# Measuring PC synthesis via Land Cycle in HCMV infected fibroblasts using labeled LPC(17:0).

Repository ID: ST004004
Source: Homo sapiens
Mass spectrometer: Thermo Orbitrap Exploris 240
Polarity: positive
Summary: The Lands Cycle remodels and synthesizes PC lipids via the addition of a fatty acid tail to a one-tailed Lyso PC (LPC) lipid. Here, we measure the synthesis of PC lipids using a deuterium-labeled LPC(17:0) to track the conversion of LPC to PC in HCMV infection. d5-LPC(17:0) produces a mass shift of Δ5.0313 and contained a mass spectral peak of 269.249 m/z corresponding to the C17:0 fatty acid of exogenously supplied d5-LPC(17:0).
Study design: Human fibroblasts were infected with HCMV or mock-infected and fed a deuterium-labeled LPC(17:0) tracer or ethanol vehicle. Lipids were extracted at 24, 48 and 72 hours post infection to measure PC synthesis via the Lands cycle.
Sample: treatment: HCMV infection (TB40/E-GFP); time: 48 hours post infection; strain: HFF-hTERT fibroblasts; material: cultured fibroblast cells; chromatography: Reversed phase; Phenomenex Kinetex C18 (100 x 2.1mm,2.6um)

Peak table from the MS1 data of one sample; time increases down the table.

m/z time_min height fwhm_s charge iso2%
711.5477 11.89 1.2e5 6 1 77
1314.1904 11.89 1.1e5 3 - -
1313.1888 11.89 6.2e4 4 - -
746.6807 11.89 6.2e4 5 - -
902.8172 11.89 6.1e4 4 - -
1048.8325 11.89 5.2e4 6 - -
288.9219 11.90 1.4e5 168 - -
934.8704 11.93 6.3e5 8 1 -
1006.8791 11.93 2.9e5 6 1 -
891.8203 11.93 1.8e5 9 - -
927.7408 11.93 1.5e5 6 1 -
922.7855 11.94 5.7e5 6 1 -
869.6995 11.94 1.4e5 6 1 -
918.8480 11.96 5.9e5 8 1 -
890.8169 11.96 3.3e5 8 - -
815.7100 11.96 1.2e5 6 1 -
992.8637 11.96 7.3e4 8 1 -
810.7544 11.97 5.7e5 5 1 19
894.8480 11.97 4.2e5 5 1 20
776.7275 11.97 3.9e5 5 1 18
786.7122 11.97 2.7e5 4 1 -
737.5636 11.97 1.8e5 4 1 -
743.6450 11.97 1.3e5 4 1 -
886.7855 11.97 1.1e5 9 1 -
734.6806 11.97 8.1e4 3 - -
772.6972 11.97 7.9e4 5 1 -
921.7144 11.97 7.0e4 7 - -
697.5895 11.98 4.3e5 4 1 -
758.6809 11.98 2.0e5 4 1 -
692.6342 11.99 4.6e5 4 1 18
762.7121 11.99 1.6e5 6 1 -
678.6186 11.99 7.6e4 6 1 -
748.6966 11.99 6.4e4 5 - -
751.5627 11.99 6.2e4 13 - -
736.6967 12.00 4.6e5 6 1 -
687.5477 12.00 2.3e5 6 1 -
722.6811 12.00 1.6e5 5 1 -
371.3583 12.00 1.4e5 6 - -
739.5624 12.00 7.8e4 6 1 -
1371.1767 12.00 7.7e4 3 - -
683.5738 12.00 6.3e4 6 - -
648.5255 12.00 6.0e4 16 - -
1370.1744 12.00 5.3e4 4 - -
708.6655 12.01 3.7e5 4 1 13
1320.1586 12.01 1.8e5 4 1 70
1282.1424 12.01 1.3e5 4 1 69
1315.2042 12.01 1.1e5 3 1 50
447.3467 12.01 6.8e4 16 - -
546.3595 12.01 5.2e4 15 - -
628.6031 12.02 1.1e5 4 1 -
1278.1899 12.02 6.4e4 3 - -
649.5913 12.02 5.4e4 6 - -
718.5321 12.02 5.2e4 18 - -
633.5581 12.03 6.4e5 4 1 14
712.6968 12.03 1.9e5 5 1 -
953.7572 12.03 6.5e4 8 1 -
916.8325 12.04 4.0e5 8 1 -
948.8009 12.04 2.7e5 6 1 -
895.7151 12.04 2.0e5 8 1 29
930.8478 12.04 1.8e5 8 1 -
1032.8952 12.04 1.6e5 4 1 -
947.7290 12.04 5.9e4 8 - -
841.7256 12.06 3.0e5 5 1 21
994.8794 12.07 1.1e5 7 1 -
879.8198 12.07 6.5e4 6 - -
212.2009 12.07 5.7e4 15 - -
507.3653 12.07 5.5e4 38 - -
683.3188 12.07 5.2e4 54 - -
924.8012 12.08 6.3e5 7 1 -
548.3582 12.08 8.4e4 3 - -
1008.8949 12.09 3.5e5 7 1 -
414.2701 12.09 1.6e5 202 - -
1647.4474 12.09 1.2e5 4 1 94
801.7314 12.10 3.0e5 5 1 -
929.7564 12.10 1.9e5 6 1 -
675.5499 12.10 1.2e5 7 1 -
1646.4471 12.10 5.5e4 4 - -
654.6184 12.11 6.2e5 5 1 11
716.6341 12.11 4.5e5 5 - -
721.5896 12.11 3.1e5 4 1 17
1296.1605 12.11 6.1e4 5 1 -
738.7124 12.12 6.7e5 6 1 17
696.6655 12.12 9.6e4 4 - -
725.6997 12.12 6.8e4 5 - -
929.8191 12.12 5.4e4 9 - -
946.8790 12.15 7.1e5 9 1 22
826.7433 12.15 4.9e5 4 1 25
942.8481 12.15 4.3e5 9 1 -
747.6050 12.15 3.2e5 4 1 14
867.7415 12.15 2.4e5 9 1 25
921.7306 12.15 1.9e5 9 1 -
812.7281 12.15 1.0e5 5 1 -
904.8329 12.15 1.0e5 8 - -
713.5635 12.15 8.5e4 9 1 -
784.6965 12.15 5.4e4 5 1 -
1034.9106 12.16 1.2e5 8 - -
973.7439 12.16 6.6e4 9 1 -
974.8161 12.16 5.5e4 12 - -
209.2012 12.17 6.4e4 18 - -
574.3161 12.17 6.0e4 9 - -
898.7185 12.18 8.5e4 3 - -
845.6993 12.19 1.9e5 4 1 -
897.7137 12.19 8.0e4 6 - -
866.8172 12.20 6.8e5 5 1 17
880.8319 12.20 2.7e5 5 1 28
551.5033 12.20 1.6e5 4 1 -
1035.9145 12.20 1.1e5 6 1 -
713.6480 12.20 6.5e4 14 - -
967.8514 12.20 6.1e4 16 - -
955.7726 12.20 5.5e4 8 - -
972.8931 12.21 4.2e5 5 1 19
928.8173 12.21 1.7e5 3 - -
893.7570 12.21 1.2e5 9 - -
763.7152 12.21 1.0e5 8 - -
750.5584 12.21 1.0e5 10 - -
371.3156 12.21 9.5e4 19 - -
569.3665 12.21 9.0e4 17 - -
912.8010 12.21 8.4e4 16 - -
735.6841 12.21 7.7e4 9 - -
431.2428 12.21 6.8e4 18 - -
516.3318 12.21 6.5e4 16 - -
489.4152 12.21 5.7e4 49 - -
975.8195 12.21 5.7e4 10 - -
426.3426 12.21 5.6e4 5 - -
748.6965 12.21 5.4e4 9 - -
497.3815 12.22 6.5e4 18 - -
697.5893 12.23 6.4e5 9 1 16
642.3425 12.23 5.8e4 25 - -
907.8512 12.24 2.9e5 7 - -
762.7123 12.24 2.3e5 9 - -
871.7151 12.24 2.1e5 6 1 27
764.7281 12.24 1.8e5 8 1 -
734.6813 12.24 1.3e5 9 - -
685.5897 12.24 1.2e5 7 1 -
913.8043 12.24 5.8e4 13 - -
888.8014 12.25 4.2e5 9 1 -
1322.1738 12.25 1.8e5 4 1 -
835.2385 12.25 1.0e5 14 - -
565.5663 12.25 6.3e4 12 - -
680.6341 12.26 2.2e5 5 1 -
923.7290 12.26 1.3e5 6 1 -
527.3195 12.26 6.1e4 21 - -
1311.1766 12.26 5.3e4 4 - -
684.6652 12.27 4.6e5 5 1 -
1480.3251 12.27 3.5e5 5 1 58
906.8475 12.27 3.5e5 8 - -
663.5475 12.27 2.0e5 6 - -
1317.2184 12.27 1.6e5 4 1 -
577.5189 12.27 1.6e5 10 - -
715.5611 12.27 1.0e5 5 - -
1288.1331 12.27 1.0e5 3 1 -
221.1172 12.27 8.9e4 33 - -
1038.8537 12.27 8.8e4 6 - -
938.8164 12.27 7.3e4 11 - -
573.4399 12.27 5.3e4 21 - -
712.6965 12.28 7.1e5 4 1 13
1891.7847 12.28 6.5e5 3 1 96
924.8010 12.28 3.3e5 5 - -
1305.2193 12.28 9.9e4 8 1 -
769.6017 12.28 7.2e4 4 - -
488.3368 12.28 7.0e4 12 - -
698.6810 12.29 1.8e5 4 1 -
514.3947 12.29 8.3e4 18 - -
922.8724 12.30 5.5e5 6 - -
802.7431 12.30 5.3e5 3 1 20
1922.7568 12.30 3.1e5 3 1 96
1918.8041 12.30 3.0e5 3 - -
723.6052 12.30 2.7e5 4 1 -
1506.3404 12.30 2.5e5 3 1 57
1337.2805 12.30 1.9e5 4 1 -
1343.2315 12.30 1.5e5 3 1 -
1349.1919 12.30 1.1e5 2 - -
664.5506 12.30 1.0e5 6 - -
939.8192 12.30 8.6e4 4 - -
891.8178 12.30 8.2e4 3 - -
788.7276 12.30 8.2e4 4 - -
410.3478 12.30 7.9e4 10 - -
578.5223 12.30 7.3e4 9 - -
656.6331 12.30 6.8e4 3 - -
279.0933 12.30 5.3e4 13 - -
258.2699 12.30 5.2e4 6 - -
1377.3126 12.31 1.1e5 4 - -
1723.4655 12.31 1.0e5 6 - -
358.3680 12.31 8.2e4 16 - -
836.2374 12.31 5.7e4 6 - -
349.2950 12.31 5.4e4 6 - -
1725.4638 12.32 6.8e4 4 - -
1948.7714 12.33 1.7e5 3 1 86
489.4152 12.33 6.2e4 25 - -
1063.8666 12.35 1.0e5 6 - -
470.3685 12.35 6.6e4 9 - -
1532.3570 12.36 2.8e5 6 1 49
735.5595 12.36 1.8e5 5 1 -
758.5675 12.36 1.8e5 8 1 -
257.2264 12.36 1.5e5 5 - -
897.7302 12.36 1.4e5 8 1 -
259.2419 12.36 1.4e5 7 - -
1328.2028 12.36 1.4e5 4 - -
809.5639 12.36 1.3e5 6 1 -
215.1795 12.36 1.2e5 4 - -
